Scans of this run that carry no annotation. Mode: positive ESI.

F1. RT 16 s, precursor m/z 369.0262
86.0966 89
146.9818 100
162.9558 246
203.9315 41
206.0555 151
222.0295 999

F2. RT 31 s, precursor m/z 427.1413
70.0655 115
136.0621 47
149.0146 49
199.0614 151
324.0780 458
340.0731 999
427.1415 124

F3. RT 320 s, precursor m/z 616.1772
86.0966 38
498.1497 146
557.1642 532
558.1675 95
616.1778 999

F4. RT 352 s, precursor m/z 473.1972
136.9311 61
154.9420 181
172.9523 370
190.9629 106
210.9683 195
228.9785 240
319.1946 320
337.2056 300
399.1624 47
400.1658 18
417.1739 19
455.1863 282
473.1979 999

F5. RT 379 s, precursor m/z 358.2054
317.1790 454
335.1895 999
336.1924 63
353.2008 163

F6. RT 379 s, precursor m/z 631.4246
317.1790 406
335.1543 44
335.1895 999
336.1935 66
353.2006 191
358.2063 51

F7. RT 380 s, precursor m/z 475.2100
136.9312 68
136.9998 21
154.9422 236
172.9526 473
190.9634 106
192.9573 20
210.9681 272
228.9787 293
246.9905 44
321.2103 97
339.2218 130
401.1740 19
433.2329 72
457.2026 179
475.2140 999

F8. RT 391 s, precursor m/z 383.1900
56.9653 203
107.9499 41
174.9908 58
189.0063 55
209.0109 48
209.0487 63
227.0594 43
359.1866 51
365.1795 999
366.1805 50
383.1912 250

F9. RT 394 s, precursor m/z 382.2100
56.9652 134
124.0155 58
158.1013 66
185.0498 69
202.8796 66
243.0955 60
341.1801 999
359.1897 420
365.1776 237
377.8299 76

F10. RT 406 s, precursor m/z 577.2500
86.0966 56
134.1258 57
195.9455 85
207.9462 86
208.9541 75
213.9565 749
226.9651 404
228.9406 58
234.9698 196
239.9480 84
244.9499 64
252.9806 256
254.9596 650
264.9803 999
269.9842 404
282.9903 475
283.9945 61
310.9857 67
456.7586 56
493.2260 205
536.2422 92
549.2569 70

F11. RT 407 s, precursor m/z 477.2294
136.9313 123
154.9419 420
172.9525 874
190.9630 257
192.9576 41
210.9682 403
212.9838 44
228.9788 466
246.9894 68
341.2374 76
421.2044 80
459.2184 130
477.2296 999

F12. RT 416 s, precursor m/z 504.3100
120.9664 230
145.9981 81
195.0028 147
341.3054 253
443.2551 270
461.2639 999
462.2680 107
504.3046 160

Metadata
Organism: Mus musculus
Instrument: Q Exactive
Extract: methanol-water (1:1)
Material: jejunum
Method: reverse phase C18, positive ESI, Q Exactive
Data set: ABX 3D Mouse Plates 1-16
Keywords: 3DMouse
